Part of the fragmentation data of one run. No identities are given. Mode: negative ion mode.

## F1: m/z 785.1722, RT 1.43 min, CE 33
strong (>30%): 121.0295 202.0788 203.0862 209.0455 785.1712
medium (5-30%): 61.9883 120.0218 313.0725 401.0872
weak (<5%): 151.9993 165.0205 201.0720 357.0594 608.3145

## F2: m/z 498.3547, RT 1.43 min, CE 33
strong (>30%): 61.9884 202.0788 203.0869
weak (<5%): 59.0141 76.0236 142.1090 418.0673

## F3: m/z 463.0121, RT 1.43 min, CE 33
strong (>30%): 202.0788 203.0863
medium (5-30%): 59.0139 61.9885 146.9661 217.0032 299.0050
weak (<5%): 51.0722 116.9290 174.9928 198.0695 202.1031 241.0748 381.0077 403.0218

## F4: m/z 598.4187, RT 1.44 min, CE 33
strong (>30%): 61.9884 598.4178
medium (5-30%): 202.0788 203.0863

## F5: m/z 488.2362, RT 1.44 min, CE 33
strong (>30%): 202.0788 203.0870
medium (5-30%): 61.9883 241.0726 242.0773
weak (<5%): 65.0980 143.9912 146.9662 178.0152 195.9007 202.1032 428.0663

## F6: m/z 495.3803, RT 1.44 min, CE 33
strong (>30%): 59.0138 202.0788 203.0863 435.3574
medium (5-30%): 61.9886 146.9664
weak (<5%): 122.8862 202.0542 202.1032

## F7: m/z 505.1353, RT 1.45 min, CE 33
strong (>30%): 202.0788 203.0869 241.0732 505.1348
medium (5-30%): 59.0141 198.0671
weak (<5%): 52.0246 59.9536 61.9884 63.0556 102.9704 142.0617 146.9670 201.0709 202.0587 241.1210 352.8160 422.9864

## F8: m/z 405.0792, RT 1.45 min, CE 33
strong (>30%): 202.0788 203.0865 241.0731
medium (5-30%): 198.0674 323.0764
weak (<5%): 59.0141 201.0705

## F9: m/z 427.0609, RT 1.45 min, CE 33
strong (>30%): 202.0788 203.0861
medium (5-30%): 59.0141 61.9884 198.0673 201.0709 281.0662 345.0573 383.2951 427.0592
weak (<5%): 85.0310 241.0743 263.0602 269.1525 315.9719 336.3419

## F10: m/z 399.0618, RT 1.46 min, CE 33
strong (>30%): 202.0788 203.0863 241.0732
medium (5-30%): 59.0138 61.9885 146.9658 198.0676 217.0029 234.9764 355.2277 399.0607
weak (<5%): 71.9717 141.0167 201.0668 202.1030 316.9813

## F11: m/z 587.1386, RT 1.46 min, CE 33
strong (>30%): 202.0788 203.0866
medium (5-30%): 61.9885 146.9662 241.0739
weak (<5%): 202.0544 505.1331

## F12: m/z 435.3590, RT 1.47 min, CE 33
strong (>30%): 202.0788 203.0861 435.3598
medium (5-30%): 61.9884 389.3510
weak (<5%): 59.0139 353.9279 417.3459

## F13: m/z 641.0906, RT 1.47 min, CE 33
strong (>30%): 202.0788 203.0871
medium (5-30%): 61.9886 94.9971 543.0551 641.0897
weak (<5%): 50.9323 74.9906 105.0183 133.0129 201.0712

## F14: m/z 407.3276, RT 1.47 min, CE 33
strong (>30%): 202.0788 203.0867 325.1846
medium (5-30%): 61.9886 183.0120 201.0708 407.3253
weak (<5%): 117.1385 146.9663 171.1172 241.0727 243.0771 361.3210 389.3157 399.6516

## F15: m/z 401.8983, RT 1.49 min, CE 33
strong (>30%): 61.9884 146.9659 202.0788 203.0861
medium (5-30%): 231.9439 316.9221
weak (<5%): 57.0030

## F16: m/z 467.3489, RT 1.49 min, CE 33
strong (>30%): 59.0139 202.0788 203.0870
medium (5-30%): 61.9884 407.3257
weak (<5%): 68.0816 115.1076 146.9662 225.8492 434.3072

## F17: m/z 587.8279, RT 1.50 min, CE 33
strong (>30%): 61.9884 146.9660 202.0788 203.0869 401.9001
medium (5-30%): 231.9428 316.9208 417.8739 486.8748 502.8485
weak (<5%): 56.9363 571.7926

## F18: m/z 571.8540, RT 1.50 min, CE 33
strong (>30%): 61.9883 146.9660 202.0788 203.0861
medium (5-30%): 231.9425 316.9225 401.8987 486.8763
weak (<5%): 70.0145 75.0345 201.0687

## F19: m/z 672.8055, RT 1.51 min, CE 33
strong (>30%): 61.9884 146.9660 202.0788 203.0864
medium (5-30%): 231.9433 401.8969 486.8748 587.8267
weak (<5%): 56.0732 231.9692 316.9218 417.8739 445.4598 545.1248 571.8456

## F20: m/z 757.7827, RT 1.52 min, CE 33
strong (>30%): 61.9883 146.9660 202.0788 203.0862
medium (5-30%): 231.9431 316.9218 401.8991 486.8766 571.8511 587.8295 672.8065
weak (<5%): 165.9904 201.0718 338.9844 388.0359 421.2828 586.2740 634.3625

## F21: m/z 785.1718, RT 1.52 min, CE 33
strong (>30%): 121.0296 202.0788 203.0865 209.0456
medium (5-30%): 61.9884 313.0722 785.1737
weak (<5%): 59.9268 120.0218 357.0661 447.8951

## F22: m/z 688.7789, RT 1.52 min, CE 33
strong (>30%): 61.9884 146.9660 202.0788 203.0865
medium (5-30%): 231.9444 401.8993 417.8713 502.8535
weak (<5%): 79.0329 147.1306 305.7485 316.9196

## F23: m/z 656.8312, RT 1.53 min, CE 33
strong (>30%): 61.9883 146.9659 202.0788 203.0865
medium (5-30%): 231.9430 316.9197 401.8985 486.8752 571.8553
weak (<5%): 300.8794 336.7631 607.5057

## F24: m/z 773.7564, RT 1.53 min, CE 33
strong (>30%): 146.9657 202.0788 203.0864
medium (5-30%): 61.9883 231.9439 281.2484 401.8963 486.8793
weak (<5%): 78.9587 293.9542 316.9233 502.8510 587.8290

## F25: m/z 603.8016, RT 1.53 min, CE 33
strong (>30%): 61.9883 146.9659 202.0788 203.0863
medium (5-30%): 231.9437 401.8982 417.8730 502.8577
weak (<5%): 53.0528 63.0541 106.9361 201.0714 202.1031 216.0686

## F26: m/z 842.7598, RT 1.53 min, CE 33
strong (>30%): 146.9657 202.0788 203.0867
medium (5-30%): 61.9884 231.9445
weak (<5%): 66.0632 202.0539 202.1030 341.9828 667.7357 757.7874

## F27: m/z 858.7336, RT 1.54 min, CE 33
strong (>30%): 146.9658 202.0788 203.0863
medium (5-30%): 61.9883 486.8722
weak (<5%): 73.9326 135.9461 231.9429 607.5942 779.7164

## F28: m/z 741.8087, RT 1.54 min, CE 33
strong (>30%): 202.0788 203.0865
medium (5-30%): 61.9884 146.9660 401.8970 486.8802
weak (<5%): 202.0543 231.9430

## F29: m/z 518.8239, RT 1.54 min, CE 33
strong (>30%): 61.9883 146.9660 202.0788 203.0867
medium (5-30%): 231.9441 417.8704
weak (<5%): 59.0141 59.8983 104.9286 338.8545

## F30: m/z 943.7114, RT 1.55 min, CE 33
strong (>30%): 202.0788 203.0866
medium (5-30%): 61.9883 146.9659
weak (<5%): 56.9100 201.0674 202.1030 357.2380 850.1488

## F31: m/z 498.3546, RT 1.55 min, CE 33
strong (>30%): 61.9883 202.0788 203.0865
weak (<5%): 96.9601 201.0703 202.1030 392.2971

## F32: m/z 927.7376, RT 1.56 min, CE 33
strong (>30%): 202.0788 203.0867
medium (5-30%): 61.9885 146.9661
weak (<5%): 287.3322 913.9203

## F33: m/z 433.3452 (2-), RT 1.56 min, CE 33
strong (>30%): 78.9591 202.0788 203.0864 433.3436
medium (5-30%): 61.9884 146.9655 265.1585
weak (<5%): 59.4617 167.0115 201.0685 207.0146 607.5425

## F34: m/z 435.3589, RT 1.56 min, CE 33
strong (>30%): 202.0788 203.0861 435.3587
medium (5-30%): 61.9885 78.9591 389.3539
weak (<5%): 59.0140 64.9713 110.9849 167.0106 201.0710 270.0125 417.3490

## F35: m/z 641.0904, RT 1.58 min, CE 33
strong (>30%): 202.0788 203.0867
medium (5-30%): 61.9883 94.9971 173.0252 543.0553 641.0870
weak (<5%): 59.0140 105.0179 179.8054 201.0708 553.0256

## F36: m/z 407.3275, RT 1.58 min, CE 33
strong (>30%): 202.0788 203.0869
medium (5-30%): 61.9885 183.0136 325.1863 407.3252
weak (<5%): 83.0773 154.1149 260.1646 278.1588 361.3193 389.3169

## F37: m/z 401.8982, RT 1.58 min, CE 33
strong (>30%): 61.9885 146.9661 202.0788 203.0862
medium (5-30%): 231.9444
weak (<5%): 59.0141 226.7528 259.9047 301.3451 316.9217

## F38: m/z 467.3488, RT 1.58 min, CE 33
strong (>30%): 59.0139 202.0788 203.0865
medium (5-30%): 61.9885 407.3291
weak (<5%): 202.0558 223.2286

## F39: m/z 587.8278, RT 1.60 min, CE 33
strong (>30%): 202.0788 203.0867
medium (5-30%): 61.9884 146.9656 401.9013
weak (<5%): 154.1223 231.9442 297.7907

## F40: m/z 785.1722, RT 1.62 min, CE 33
strong (>30%): 202.0788 203.0862
medium (5-30%): 61.9885 120.0221 121.0293 209.0465 785.1723
weak (<5%): 67.9197 146.9668 201.0714 202.0544 202.1031 419.1105 531.1635 592.0767 680.3184

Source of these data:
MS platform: Thermo Orbitrap Exploris 120
Run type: pooled QC
This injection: material: Colon; chromatography: HILIC; ACQUITY UPLC BEH Amide (150 x 2.1 mm, 1.7 μm)
Study: The colon tissues from TIGARf/f mice,DSS-induced TIGARf/f mice,TIGARf/fVil1-Cre mice and DSS-induced TIGARf/fVil1-Cre mice
